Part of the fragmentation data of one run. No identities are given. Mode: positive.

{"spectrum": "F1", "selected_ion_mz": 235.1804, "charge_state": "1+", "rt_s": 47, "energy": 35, "peaks": [[86.063, 100], [166.155, 3]]}

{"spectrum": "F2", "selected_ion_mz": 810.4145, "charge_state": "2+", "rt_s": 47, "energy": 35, "peaks": [[308.204, 2], [666.124, 14], [666.990, 3], [680.115, 52], [680.999, 12], [722.710, 13], [723.424, 3], [727.766, 2], [728.519, 2], [736.658, 100], [737.452, 20], [788.198, 15], [789.017, 4], [793.678, 6], [801.837, 30], [802.456, 31], [994.376, 4], [995.416, 3], [1065.412, 7], [1066.482, 7], [1164.438, 16], [1165.480, 19], [1166.543, 5], [1221.491, 7], [1222.544, 7]]}

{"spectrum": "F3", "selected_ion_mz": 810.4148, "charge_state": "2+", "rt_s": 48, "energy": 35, "peaks": [[308.148, 3], [456.303, 3], [555.382, 3], [666.214, 19], [671.587, 3], [680.062, 79], [681.084, 12], [722.386, 12], [723.211, 11], [727.838, 3], [736.322, 83], [737.184, 100], [787.783, 15], [788.492, 12], [792.790, 4], [793.508, 6], [801.405, 4], [802.096, 16], [994.303, 6], [995.481, 4], [1065.395, 12], [1066.418, 9], [1164.502, 24], [1165.532, 16], [1166.526, 6], [1221.472, 10], [1222.559, 8], [1223.572, 3]]}

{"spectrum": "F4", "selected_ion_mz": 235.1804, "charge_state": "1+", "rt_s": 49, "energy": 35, "peaks": [[86.083, 100], [87.048, 6], [166.077, 3]]}

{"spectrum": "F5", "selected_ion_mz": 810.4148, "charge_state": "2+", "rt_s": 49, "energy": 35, "peaks": [[308.265, 3], [456.218, 3], [665.759, 6], [666.549, 15], [679.814, 25], [680.503, 46], [681.524, 4], [722.767, 13], [723.507, 4], [728.277, 3], [736.698, 100], [737.482, 29], [788.222, 16], [789.093, 5], [793.292, 4], [794.069, 3], [802.133, 60], [803.098, 5], [994.524, 3], [995.451, 3], [1065.462, 9], [1066.474, 7], [1164.517, 19], [1165.489, 18], [1166.480, 7], [1221.504, 7], [1222.550, 8], [1223.626, 4]]}

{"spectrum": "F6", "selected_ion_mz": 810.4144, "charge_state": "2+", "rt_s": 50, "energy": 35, "peaks": [[308.295, 4], [456.247, 4], [666.065, 19], [666.992, 4], [680.083, 85], [680.919, 14], [681.568, 4], [722.361, 12], [723.179, 15], [727.685, 8], [736.333, 100], [737.070, 91], [738.015, 7], [787.782, 14], [788.658, 20], [793.174, 8], [794.027, 6], [801.891, 25], [994.438, 7], [995.445, 4], [1065.486, 11], [1066.487, 5], [1164.452, 32], [1165.505, 21], [1166.547, 5], [1221.501, 15], [1222.559, 9], [1223.544, 3]]}

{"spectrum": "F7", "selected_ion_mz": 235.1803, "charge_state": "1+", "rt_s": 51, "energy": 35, "peaks": [[86.066, 100], [87.121, 6], [166.080, 3]]}

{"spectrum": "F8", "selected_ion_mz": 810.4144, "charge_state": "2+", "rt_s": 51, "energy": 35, "peaks": [[308.282, 4], [456.174, 3], [665.803, 7], [666.549, 11], [679.792, 25], [680.532, 44], [681.461, 2], [722.718, 14], [723.562, 3], [736.702, 100], [737.520, 19], [788.192, 13], [789.003, 5], [792.979, 3], [793.664, 5], [794.523, 2], [801.830, 32], [802.565, 30], [994.430, 5], [995.453, 3], [1065.506, 7], [1066.522, 8], [1164.445, 16], [1165.458, 17], [1166.535, 5], [1221.475, 7], [1222.511, 8], [1223.624, 2]]}

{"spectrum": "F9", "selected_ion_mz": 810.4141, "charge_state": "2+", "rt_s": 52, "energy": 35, "peaks": [[308.184, 3], [439.166, 3], [666.036, 13], [666.972, 3], [679.769, 25], [680.527, 31], [681.519, 2], [722.647, 13], [723.626, 3], [727.745, 5], [728.460, 3], [736.585, 100], [737.572, 16], [780.292, 2], [787.857, 9], [788.597, 8], [793.137, 5], [793.903, 3], [801.347, 3], [801.972, 12], [994.441, 4], [1065.379, 8], [1066.396, 5], [1164.498, 17], [1165.463, 12], [1166.497, 4], [1221.538, 8], [1222.578, 5]]}

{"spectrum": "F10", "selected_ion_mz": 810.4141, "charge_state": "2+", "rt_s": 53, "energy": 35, "peaks": [[308.165, 5], [456.290, 4], [666.113, 23], [679.871, 42], [680.503, 54], [681.565, 6], [722.385, 12], [723.055, 13], [727.695, 5], [728.453, 5], [736.378, 100], [737.061, 98], [738.069, 12], [788.069, 27], [788.987, 6], [793.238, 7], [794.063, 6], [801.842, 42], [802.572, 7], [994.332, 6], [995.333, 4], [1065.433, 14], [1066.484, 8], [1164.595, 31], [1165.528, 20], [1166.488, 7], [1221.516, 14], [1222.509, 8]]}

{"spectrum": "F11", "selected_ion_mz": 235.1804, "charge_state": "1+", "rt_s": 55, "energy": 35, "peaks": [[86.090, 100], [166.114, 3]]}

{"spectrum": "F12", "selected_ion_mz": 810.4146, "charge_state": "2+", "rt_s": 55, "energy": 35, "peaks": [[308.337, 3], [666.143, 14], [666.980, 3], [680.116, 52], [680.961, 13], [722.766, 15], [723.666, 3], [728.488, 3], [736.688, 100], [737.525, 21], [787.857, 5], [788.625, 15], [793.334, 2], [794.072, 4], [801.849, 32], [802.519, 29], [994.481, 4], [995.524, 3], [1065.416, 8], [1066.405, 7], [1067.430, 3], [1164.440, 16], [1165.448, 16], [1166.498, 6], [1221.556, 8], [1222.501, 7], [1223.447, 3], [1358.638, 2]]}

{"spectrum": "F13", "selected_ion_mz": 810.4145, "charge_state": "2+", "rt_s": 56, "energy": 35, "peaks": [[308.218, 3], [456.243, 2], [665.857, 8], [666.550, 8], [680.095, 55], [681.158, 9], [722.628, 13], [723.570, 2], [727.698, 4], [728.618, 2], [736.610, 100], [737.546, 14], [788.093, 15], [789.045, 3], [792.696, 2], [793.600, 6], [801.848, 16], [994.430, 4], [1065.480, 8], [1066.471, 4], [1164.526, 20], [1165.529, 11], [1166.455, 4], [1221.496, 8], [1222.590, 6], [1358.607, 2]]}

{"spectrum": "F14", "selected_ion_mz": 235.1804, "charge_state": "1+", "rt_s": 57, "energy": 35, "peaks": [[86.056, 100], [166.038, 3]]}

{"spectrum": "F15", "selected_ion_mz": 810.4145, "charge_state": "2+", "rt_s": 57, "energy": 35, "peaks": [[308.277, 3], [666.188, 18], [667.039, 4], [679.826, 34], [680.510, 44], [722.661, 21], [723.548, 5], [727.872, 4], [728.646, 3], [736.301, 55], [737.060, 100], [738.021, 4], [787.824, 7], [788.543, 18], [793.206, 6], [794.153, 5], [801.836, 45], [802.513, 35], [994.443, 5], [995.405, 4], [1065.397, 10], [1066.419, 9], [1164.462, 25], [1165.490, 20], [1166.515, 7], [1221.558, 9], [1222.544, 8], [1223.503, 4]]}

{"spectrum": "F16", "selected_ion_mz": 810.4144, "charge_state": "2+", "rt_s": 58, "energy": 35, "peaks": [[308.202, 2], [456.236, 2], [538.179, 2], [666.154, 14], [667.034, 3], [680.059, 48], [681.014, 11], [722.633, 13], [723.537, 3], [728.695, 2], [736.590, 100], [737.577, 15], [788.072, 15], [789.050, 4], [793.518, 7], [801.756, 11], [802.529, 2], [994.451, 5], [995.414, 2], [1065.451, 8], [1066.426, 3], [1164.502, 19], [1165.581, 11], [1166.536, 4], [1221.495, 8], [1222.543, 4]]}

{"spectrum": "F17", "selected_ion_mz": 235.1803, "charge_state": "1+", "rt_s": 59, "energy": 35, "peaks": [[86.090, 100], [87.104, 6], [166.101, 2]]}

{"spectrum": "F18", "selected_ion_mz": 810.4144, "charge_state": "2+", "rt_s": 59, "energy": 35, "peaks": [[456.182, 4], [666.197, 15], [666.957, 4], [671.792, 3], [679.924, 32], [680.639, 50], [722.668, 15], [723.481, 6], [728.651, 3], [736.112, 4], [736.747, 100], [737.479, 31], [788.194, 19], [788.990, 8], [793.661, 8], [802.138, 64], [803.052, 6], [994.418, 3], [995.421, 5], [1065.496, 7], [1066.462, 9], [1164.447, 17], [1165.440, 25], [1166.615, 7], [1221.470, 6], [1222.509, 9], [1223.617, 4], [1359.549, 3]]}

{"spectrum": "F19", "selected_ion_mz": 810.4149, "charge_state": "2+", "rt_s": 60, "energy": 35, "peaks": [[308.219, 3], [555.299, 2], [666.039, 15], [667.095, 4], [680.039, 53], [681.005, 11], [714.310, 2], [722.565, 12], [723.497, 4], [727.796, 4], [736.602, 100], [737.586, 17], [788.114, 18], [789.035, 2], [793.316, 7], [794.307, 2], [801.678, 11], [802.320, 4], [994.415, 4], [995.373, 3], [1065.417, 8], [1066.540, 4], [1164.450, 18], [1165.507, 14], [1166.499, 4], [1221.530, 7], [1222.493, 5], [1223.560, 3]]}

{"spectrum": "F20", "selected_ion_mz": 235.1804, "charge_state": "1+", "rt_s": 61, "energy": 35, "peaks": [[86.061, 100], [87.116, 7], [166.088, 2]]}

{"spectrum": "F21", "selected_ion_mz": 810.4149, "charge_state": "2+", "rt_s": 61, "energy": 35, "peaks": [[308.168, 2], [456.191, 2], [665.833, 5], [666.469, 9], [680.117, 52], [680.991, 12], [722.372, 4], [723.040, 11], [728.356, 3], [736.171, 9], [736.887, 100], [788.292, 14], [789.169, 3], [793.687, 3], [794.374, 2], [801.800, 29], [802.410, 30], [803.125, 4], [994.372, 4], [995.323, 2], [1065.419, 6], [1066.535, 6], [1164.501, 14], [1165.553, 15], [1166.455, 5], [1221.473, 7], [1222.551, 8], [1223.531, 3]]}

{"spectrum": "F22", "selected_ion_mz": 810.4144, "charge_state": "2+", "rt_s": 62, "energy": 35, "peaks": [[308.256, 3], [456.299, 2], [538.282, 2], [665.857, 8], [666.642, 8], [680.076, 52], [681.088, 9], [722.415, 7], [723.100, 7], [728.182, 3], [735.907, 4], [736.614, 100], [737.551, 21], [787.997, 15], [789.028, 3], [793.203, 6], [794.016, 3], [801.716, 11], [802.572, 3], [994.468, 3], [1065.404, 8], [1066.463, 5], [1164.450, 21], [1165.511, 11], [1166.495, 4], [1221.485, 8], [1222.528, 6], [1223.578, 2]]}

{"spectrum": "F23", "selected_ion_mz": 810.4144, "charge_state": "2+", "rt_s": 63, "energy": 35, "peaks": [[308.280, 4], [456.314, 4], [538.291, 4], [626.254, 4], [666.125, 16], [679.803, 45], [680.533, 51], [681.552, 5], [722.716, 18], [723.686, 5], [728.152, 5], [736.427, 100], [737.048, 93], [738.057, 7], [788.169, 24], [792.950, 4], [793.604, 6], [801.918, 46], [994.381, 7], [995.427, 4], [1065.540, 12], [1066.532, 6], [1164.442, 27], [1165.508, 17], [1166.491, 6], [1221.486, 11], [1222.523, 7], [1223.550, 4]]}

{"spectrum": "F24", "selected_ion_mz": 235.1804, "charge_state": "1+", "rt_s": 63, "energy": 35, "peaks": [[86.063, 100], [87.063, 55], [151.177, 3], [166.089, 30], [218.088, 2]]}

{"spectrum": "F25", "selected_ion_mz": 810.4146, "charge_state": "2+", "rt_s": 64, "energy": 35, "peaks": [[308.281, 4], [456.253, 4], [665.926, 15], [666.557, 9], [671.143, 3], [679.809, 42], [680.577, 49], [714.096, 3], [722.638, 20], [723.600, 4], [728.074, 5], [736.383, 100], [737.063, 79], [737.951, 6], [788.078, 23], [788.840, 7], [792.826, 4], [793.562, 10], [801.918, 23], [994.405, 6], [995.425, 5], [1065.443, 14], [1066.413, 7], [1164.468, 32], [1165.535, 19], [1166.546, 6], [1221.501, 11], [1222.486, 8]]}

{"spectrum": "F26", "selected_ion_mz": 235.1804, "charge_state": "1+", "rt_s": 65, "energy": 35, "peaks": [[86.049, 100], [87.086, 5], [166.096, 3]]}

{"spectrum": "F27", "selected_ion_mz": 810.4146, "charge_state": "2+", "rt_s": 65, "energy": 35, "peaks": [[308.242, 3], [456.306, 3], [538.305, 2], [666.198, 16], [667.042, 3], [680.170, 55], [681.064, 9], [722.735, 14], [723.596, 3], [727.900, 3], [736.672, 100], [737.521, 19], [787.842, 5], [788.577, 14], [793.252, 4], [794.067, 5], [802.110, 54], [802.982, 3], [994.379, 4], [995.436, 4], [1065.420, 7], [1066.486, 7], [1164.474, 15], [1165.454, 16], [1166.509, 5], [1221.602, 6], [1222.537, 6], [1223.538, 3]]}

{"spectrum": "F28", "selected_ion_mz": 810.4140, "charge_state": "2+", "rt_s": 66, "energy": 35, "peaks": [[308.180, 3], [439.215, 2], [665.819, 8], [666.597, 7], [680.025, 51], [681.045, 11], [722.398, 8], [723.085, 8], [727.768, 4], [735.999, 4], [736.616, 100], [737.545, 22], [780.379, 2], [788.037, 17], [789.026, 4], [793.205, 7], [794.274, 3], [801.716, 12], [994.378, 4], [1065.445, 8], [1066.493, 5], [1164.422, 20], [1165.526, 13], [1166.597, 3], [1221.480, 8], [1222.573, 5], [1223.622, 2]]}

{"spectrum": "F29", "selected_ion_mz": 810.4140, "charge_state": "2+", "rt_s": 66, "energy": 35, "peaks": [[308.201, 4], [456.250, 4], [666.013, 17], [666.897, 5], [680.115, 77], [681.044, 12], [681.695, 3], [722.336, 9], [723.093, 14], [727.502, 4], [736.332, 100], [737.098, 100], [738.219, 7], [788.121, 23], [789.054, 6], [793.194, 8], [794.092, 8], [802.018, 51], [994.412, 7], [995.351, 4], [1065.511, 13], [1066.410, 9], [1164.480, 29], [1165.523, 18], [1166.507, 5], [1221.495, 14], [1222.522, 8], [1223.556, 4]]}

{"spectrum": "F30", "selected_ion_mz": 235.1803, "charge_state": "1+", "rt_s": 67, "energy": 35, "peaks": [[86.051, 100], [87.092, 54], [151.141, 3], [166.062, 27]]}

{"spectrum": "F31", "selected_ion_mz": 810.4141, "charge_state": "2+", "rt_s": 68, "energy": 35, "peaks": [[308.214, 4], [439.217, 4], [665.812, 14], [666.527, 17], [679.809, 50], [680.557, 68], [722.589, 24], [723.576, 6], [727.682, 6], [728.408, 5], [736.312, 100], [736.915, 94], [737.577, 38], [788.099, 28], [789.120, 8], [793.189, 10], [794.025, 6], [801.739, 24], [802.473, 4], [994.447, 9], [1065.357, 14], [1066.468, 9], [1164.551, 32], [1165.554, 18], [1166.575, 8], [1221.497, 16], [1222.543, 11], [1223.495, 5]]}

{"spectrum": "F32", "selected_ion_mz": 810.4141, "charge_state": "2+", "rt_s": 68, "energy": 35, "peaks": [[308.145, 3], [456.234, 2], [666.073, 13], [667.031, 3], [680.089, 47], [681.079, 12], [722.471, 6], [723.088, 9], [727.970, 5], [736.600, 100], [737.536, 21], [788.123, 17], [789.077, 3], [793.244, 4], [793.965, 4], [801.957, 28], [994.379, 5], [995.393, 2], [1065.482, 8], [1066.501, 4], [1164.477, 20], [1165.495, 14], [1166.525, 4], [1221.510, 7], [1222.570, 4], [1223.480, 2]]}

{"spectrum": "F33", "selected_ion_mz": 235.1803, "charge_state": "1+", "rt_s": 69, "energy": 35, "peaks": [[86.043, 100], [87.076, 49], [151.148, 3], [166.039, 24]]}

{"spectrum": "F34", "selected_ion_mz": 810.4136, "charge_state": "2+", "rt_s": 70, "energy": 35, "peaks": [[308.364, 3], [666.082, 20], [667.085, 5], [680.026, 81], [681.097, 21], [722.591, 18], [723.406, 7], [727.714, 6], [728.621, 4], [736.369, 100], [737.054, 92], [737.949, 8], [788.130, 24], [788.945, 5], [793.182, 10], [794.055, 5], [801.473, 7], [802.082, 19], [994.382, 7], [995.399, 5], [1065.446, 13], [1066.458, 7], [1164.424, 27], [1165.479, 21], [1166.520, 6], [1221.525, 14], [1222.546, 7], [1223.541, 4]]}

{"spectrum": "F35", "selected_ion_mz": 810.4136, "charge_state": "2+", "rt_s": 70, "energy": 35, "peaks": [[308.221, 4], [456.269, 4], [666.071, 20], [667.107, 5], [671.544, 4], [680.076, 78], [680.894, 9], [681.538, 7], [722.382, 12], [723.117, 7], [727.702, 5], [736.310, 87], [737.036, 100], [738.111, 9], [788.127, 28], [789.120, 6], [792.850, 6], [793.685, 8], [801.421, 6], [802.037, 39], [994.353, 6], [1065.347, 14], [1066.463, 7], [1164.547, 32], [1165.535, 17], [1166.500, 6], [1221.546, 10], [1222.562, 10]]}

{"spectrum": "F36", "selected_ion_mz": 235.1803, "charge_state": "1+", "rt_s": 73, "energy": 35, "peaks": [[86.043, 100], [166.087, 3]]}

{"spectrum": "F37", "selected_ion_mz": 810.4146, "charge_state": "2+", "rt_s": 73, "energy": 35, "peaks": [[308.244, 3], [665.872, 5], [666.598, 15], [680.173, 53], [680.996, 18], [722.804, 13], [723.465, 5], [728.200, 4], [736.403, 25], [737.028, 100], [737.971, 5], [788.312, 14], [788.929, 6], [793.649, 8], [794.562, 3], [801.867, 17], [802.471, 43], [994.410, 4], [995.391, 5], [1065.546, 6], [1066.475, 7], [1067.476, 3], [1164.476, 11], [1165.508, 23], [1166.553, 7], [1221.462, 5], [1222.594, 13], [1223.661, 4]]}

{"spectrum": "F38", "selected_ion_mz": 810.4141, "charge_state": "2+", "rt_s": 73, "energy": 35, "peaks": [[308.249, 5], [456.266, 3], [626.294, 3], [665.871, 13], [666.580, 13], [680.032, 82], [681.043, 17], [722.354, 9], [723.057, 14], [727.732, 6], [728.462, 3], [736.381, 100], [737.101, 90], [788.070, 23], [789.084, 4], [793.134, 12], [794.104, 6], [801.759, 21], [802.585, 3], [994.393, 5], [995.518, 4], [1065.470, 14], [1066.480, 8], [1164.471, 27], [1165.496, 18], [1166.534, 6], [1221.551, 12], [1222.535, 8]]}

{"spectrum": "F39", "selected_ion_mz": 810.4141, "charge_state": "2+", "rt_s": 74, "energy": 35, "peaks": [[308.138, 3], [456.234, 2], [665.879, 6], [666.559, 8], [680.064, 45], [681.052, 11], [722.611, 11], [723.462, 3], [727.691, 3], [736.598, 100], [737.557, 21], [788.117, 14], [789.098, 5], [793.136, 4], [794.029, 6], [801.421, 6], [802.078, 27], [994.447, 5], [995.377, 2], [1065.484, 8], [1066.451, 5], [1164.490, 17], [1165.532, 11], [1166.526, 3], [1221.425, 7], [1222.505, 5]]}

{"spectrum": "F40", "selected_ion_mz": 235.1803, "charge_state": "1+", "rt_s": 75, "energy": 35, "peaks": [[86.075, 100], [87.093, 51], [151.013, 3], [166.117, 27], [218.135, 3]]}

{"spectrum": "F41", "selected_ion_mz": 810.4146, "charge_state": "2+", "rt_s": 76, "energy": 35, "peaks": [[308.247, 3], [665.820, 7], [666.598, 7], [679.807, 29], [680.509, 30], [681.434, 2], [722.628, 13], [723.654, 3], [728.041, 4], [736.592, 100], [737.527, 19], [788.015, 16], [789.049, 5], [793.247, 7], [794.235, 3], [801.771, 13], [994.371, 4], [995.354, 3], [1065.402, 8], [1066.464, 3], [1164.457, 19], [1165.518, 12], [1166.502, 5], [1221.449, 8], [1222.477, 6]]}

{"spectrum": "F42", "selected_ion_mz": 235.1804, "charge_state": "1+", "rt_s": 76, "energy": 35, "peaks": [[86.035, 100], [87.111, 7], [166.150, 2]]}

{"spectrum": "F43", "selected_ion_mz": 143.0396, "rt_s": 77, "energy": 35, "peaks": [[102.042, 100], [119.961, 6]]}

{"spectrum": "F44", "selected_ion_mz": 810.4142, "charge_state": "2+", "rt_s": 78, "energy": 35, "peaks": [[308.168, 3], [456.221, 2], [666.086, 12], [667.049, 3], [680.076, 55], [681.103, 9], [722.652, 12], [723.512, 3], [727.703, 3], [736.599, 100], [737.573, 16], [787.868, 10], [788.576, 9], [793.198, 6], [794.045, 3], [801.440, 4], [802.046, 9], [994.334, 3], [995.408, 3], [1065.442, 8], [1066.404, 4], [1067.508, 2], [1164.492, 19], [1165.491, 12], [1166.537, 3], [1221.518, 8], [1222.493, 6], [1223.509, 2]]}

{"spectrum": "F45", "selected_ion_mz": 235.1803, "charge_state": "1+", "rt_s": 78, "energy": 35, "peaks": [[86.051, 100], [87.074, 6], [166.135, 3]]}

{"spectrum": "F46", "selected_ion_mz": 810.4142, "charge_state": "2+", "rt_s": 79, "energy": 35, "peaks": [[308.212, 3], [555.324, 3], [665.782, 5], [666.415, 12], [667.062, 3], [680.176, 56], [681.029, 19], [722.699, 13], [723.630, 5], [728.083, 4], [736.689, 100], [737.472, 35], [788.195, 16], [788.980, 5], [793.293, 3], [793.896, 4], [801.786, 18], [802.491, 44], [994.454, 4], [995.462, 4], [1065.663, 9], [1066.524, 8], [1164.479, 16], [1165.531, 22], [1166.491, 6], [1221.492, 6], [1222.523, 9], [1223.495, 3]]}

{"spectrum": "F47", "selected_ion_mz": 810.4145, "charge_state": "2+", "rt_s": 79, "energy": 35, "peaks": [[308.173, 3], [456.203, 2], [666.097, 14], [667.096, 3], [680.022, 49], [681.034, 11], [722.455, 8], [723.165, 7], [727.964, 5], [736.151, 14], [736.791, 100], [738.100, 4], [787.825, 9], [788.533, 12], [792.835, 2], [793.527, 5], [794.459, 3], [801.359, 5], [802.111, 12], [994.419, 4], [1065.454, 7], [1066.456, 5], [1164.515, 18], [1165.527, 10], [1166.534, 4], [1221.541, 9], [1222.491, 4], [1223.470, 2]]}

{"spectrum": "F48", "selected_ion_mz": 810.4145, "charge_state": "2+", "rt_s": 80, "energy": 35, "peaks": [[308.235, 4], [456.332, 4], [666.069, 17], [667.030, 4], [680.102, 82], [681.075, 13], [722.393, 14], [723.154, 16], [727.534, 4], [728.530, 4], [736.357, 94], [737.051, 100], [738.074, 12], [788.029, 19], [789.080, 7], [793.255, 9], [794.092, 6], [801.423, 9], [802.057, 48], [994.416, 6], [995.431, 4], [1065.427, 11], [1066.496, 7], [1164.415, 29], [1165.481, 19], [1166.454, 5], [1221.534, 13], [1222.560, 9]]}

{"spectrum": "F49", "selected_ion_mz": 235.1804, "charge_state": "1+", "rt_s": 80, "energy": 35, "peaks": [[86.077, 100], [87.062, 55], [151.010, 4], [166.086, 29], [194.855, 2], [218.076, 3]]}

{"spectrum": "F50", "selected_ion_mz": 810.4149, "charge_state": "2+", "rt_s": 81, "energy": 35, "peaks": [[308.288, 2], [666.036, 12], [667.149, 2], [680.044, 50], [681.021, 11], [722.456, 9], [723.131, 6], [727.694, 3], [728.510, 3], [736.607, 100], [737.576, 16], [780.167, 2], [788.076, 14], [789.028, 4], [793.251, 6], [794.000, 4], [801.826, 13], [994.429, 5], [995.346, 3], [1065.489, 7], [1066.505, 3], [1164.408, 17], [1165.490, 10], [1166.464, 3], [1221.460, 6], [1222.551, 6]]}

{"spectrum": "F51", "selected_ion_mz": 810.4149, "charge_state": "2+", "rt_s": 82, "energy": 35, "peaks": [[308.266, 3], [456.240, 3], [666.053, 13], [666.898, 2], [671.476, 2], [680.073, 48], [681.060, 11], [722.632, 11], [723.568, 3], [736.589, 100], [737.497, 24], [738.471, 2], [787.807, 9], [788.466, 11], [793.718, 4], [794.356, 3], [801.808, 25], [802.459, 9], [994.354, 4], [1065.415, 7], [1066.434, 4], [1164.451, 21], [1165.494, 8], [1166.460, 4], [1221.484, 10], [1222.519, 5]]}

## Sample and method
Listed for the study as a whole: Jatropha curcas, blank sample
Instrument: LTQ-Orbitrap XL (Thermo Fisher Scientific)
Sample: organism: Jatropha curcas; dev stage: stage 2; tissue: fruit; isolate: KDRI2022_SE15_JC0002
Study: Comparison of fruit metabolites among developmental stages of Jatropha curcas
